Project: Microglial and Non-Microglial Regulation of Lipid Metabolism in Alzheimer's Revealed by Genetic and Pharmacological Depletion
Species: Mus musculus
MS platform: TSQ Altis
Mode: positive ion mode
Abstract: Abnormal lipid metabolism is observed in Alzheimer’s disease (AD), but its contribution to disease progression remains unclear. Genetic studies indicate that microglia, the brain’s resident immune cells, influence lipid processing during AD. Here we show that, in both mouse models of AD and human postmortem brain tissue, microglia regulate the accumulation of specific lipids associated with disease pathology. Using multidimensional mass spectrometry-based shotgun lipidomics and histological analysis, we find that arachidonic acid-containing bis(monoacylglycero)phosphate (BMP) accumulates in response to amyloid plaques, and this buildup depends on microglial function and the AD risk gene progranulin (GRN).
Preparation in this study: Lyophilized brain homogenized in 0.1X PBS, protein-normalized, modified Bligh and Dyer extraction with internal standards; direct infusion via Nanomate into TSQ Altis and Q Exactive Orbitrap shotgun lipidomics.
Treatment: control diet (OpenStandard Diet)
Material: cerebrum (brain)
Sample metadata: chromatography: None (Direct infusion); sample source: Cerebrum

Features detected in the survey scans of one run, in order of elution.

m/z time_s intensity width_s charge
961.7 90 2.3e5 30 -
915.2 90 2.3e5 21 -
930.9 90 2.3e5 3 -
661.4 90 2.0e5 22 -
664.1 90 1.5e5 14 -
750.6 91 8.6e5 10 -
732.8 91 3.5e5 4 -
866.2 91 3.2e5 5 -
885.6 91 2.7e5 16 -
690.6 91 2.6e5 15 -
981.7 91 2.4e5 14 -
927.7 91 2.4e5 6 -
870.1 91 3.0e5 10 -
876.8 91 2.7e5 19 -
921.9 91 2.2e5 23 -
637.4 91 2.2e5 47 -
627.1 91 1.7e5 11 -
618.1 91 1.7e5 31 -
628.0 91 1.5e5 11 -
611.5 91 1.4e5 14 -
610.3 91 1.1e5 5 -
828.3 92 7.0e5 8 -
986.8 92 2.7e5 34 -
933.5 92 2.5e5 34 -
919.6 92 2.3e5 30 -
942.0 92 2.2e5 7 -
992.7 92 2.1e5 20 -
996.1 92 2.0e5 18 -
730.6 93 7.9e5 47 -
865.5 93 3.7e5 9 -
728.9 93 2.9e5 6 -
867.8 93 2.5e5 6 -
615.6 93 2.0e5 14 -
663.1 93 1.9e5 25 -
609.6 93 1.8e5 10 -
981.2 93 1.6e5 7 -
746.8 94 9.0e5 3 -
884.9 94 3.1e5 5 -
874.0 94 2.7e5 25 -
940.0 94 2.6e5 14 -
994.6 94 2.3e5 37 -
927.4 94 2.1e5 7 -
957.1 94 1.8e5 7 -
631.7 95 3.7e5 6 -
719.3 95 2.8e5 22 -
919.3 95 2.5e5 17 -
607.8 95 1.5e5 6 -
908.8 95 2.4e5 23 -
987.2 95 2.2e5 11 -
636.0 95 1.5e5 14 -
642.2 95 1.5e5 11 -
654.6 96 3.0e5 19 -
923.7 96 2.7e5 8 -
961.8 96 2.4e5 25 -
648.6 96 1.8e5 10 -
660.1 96 1.6e5 6 -
664.8 96 1.3e5 16 -
921.0 97 2.4e5 12 -
965.8 97 2.4e5 18 1
931.2 97 2.4e5 10 -
979.2 97 1.9e5 9 -
826.4 98 4.3e5 26 -
890.1 98 2.5e5 9 -
940.1 98 2.4e5 15 -
624.6 98 2.1e5 8 -
611.2 98 1.9e5 36 -
609.0 98 1.5e5 5 -
967.4 99 2.4e5 30 -
931.8 99 2.3e5 8 -
924.5 99 2.2e5 8 -
686.5 99 2.1e5 30 -
633.2 99 1.8e5 5 -
649.5 99 1.8e5 10 -
970.9 99 2.3e5 6 -
904.8 99 2.2e5 6 -
661.6 99 1.8e5 23 -
605.8 99 1.4e5 11 -
718.8 100 3.5e5 17 -
903.0 100 2.5e5 8 -
648.2 100 1.9e5 26 -
609.3 100 1.4e5 6 -
928.5 101 2.7e5 33 -
716.9 101 2.6e5 6 -
869.1 101 2.4e5 6 -
893.6 101 2.3e5 14 -
600.8 101 1.0e5 5 -
927.7 102 2.4e5 18 -
983.2 102 2.2e5 22 -
996.6 102 2.0e5 9 -
668.7 102 1.6e5 7 -
655.2 102 1.2e5 7 -
824.2 103 4.0e5 6 -
895.2 103 2.8e5 25 -
905.3 103 2.7e5 3 -
942.2 103 2.7e5 8 -
971.3 103 2.6e5 28 -
887.9 103 2.1e5 11 -
981.2 103 1.8e5 7 -
657.9 103 1.4e5 6 -
678.8 103 1.3e5 6 -
621.5 103 3.0e5 9 -
869.9 103 2.8e5 6 -
934.6 103 2.7e5 33 -
890.9 103 2.3e5 21 -
990.0 103 2.2e5 6 -
966.1 103 1.9e5 10 -
637.6 103 1.7e5 14 -
976.3 104 2.2e5 19 -
875.8 104 1.6e5 6 -
661.8 104 1.5e5 18 -
896.6 105 3.2e5 11 -
881.0 105 2.4e5 6 -
889.3 105 2.2e5 17 -
929.9 105 2.0e5 5 -
895.7 105 1.9e5 4 -
997.8 106 2.4e5 24 -
974.8 106 2.4e5 33 -
643.0 106 1.4e5 14 -
716.6 107 3.8e5 5 -
903.6 107 2.1e5 9 -
714.1 107 1.6e5 7 -
660.1 107 1.4e5 6 1
898.0 107 3.4e5 17 -
893.0 107 2.7e5 19 -
876.1 107 2.5e5 3 -
955.5 107 2.3e5 18 -
979.0 107 2.1e5 14 -
905.7 108 2.4e5 4 -
986.1 108 2.1e5 11 -
689.7 108 1.9e5 6 -
615.8 108 1.7e5 8 -
687.9 109 3.4e5 7 -
888.5 109 2.6e5 22 -
716.9 109 2.2e5 4 -
999.0 109 2.1e5 10 -
653.9 109 2.1e5 6 -
645.3 110 2.3e5 5 -
944.0 110 2.2e5 9 -
907.6 110 2.1e5 18 -
928.2 110 1.9e5 6 -
751.2 111 5.7e5 7 -
690.7 111 2.3e5 10 -
946.5 111 2.0e5 5 -
671.8 111 1.8e5 7 -
635.7 111 1.1e5 3 -
829.8 111 4.5e5 6 -
864.7 111 4.0e5 5 -
953.2 111 2.2e5 10 -
911.9 111 2.1e5 11 -
962.9 112 2.3e5 5 -
938.0 112 2.1e5 23 -
638.1 112 1.6e5 14 -
954.1 113 2.2e5 12 -
985.6 113 1.9e5 8 -
650.8 113 1.5e5 6 -
608.4 113 1.5e5 4 -
937.0 113 1.3e5 4 -
616.1 113 8.8e4 5 -
994.1 115 2.1e5 16 -
641.8 115 1.5e5 9 -
978.7 115 2.3e5 6 -
622.7 117 1.1e5 5 -
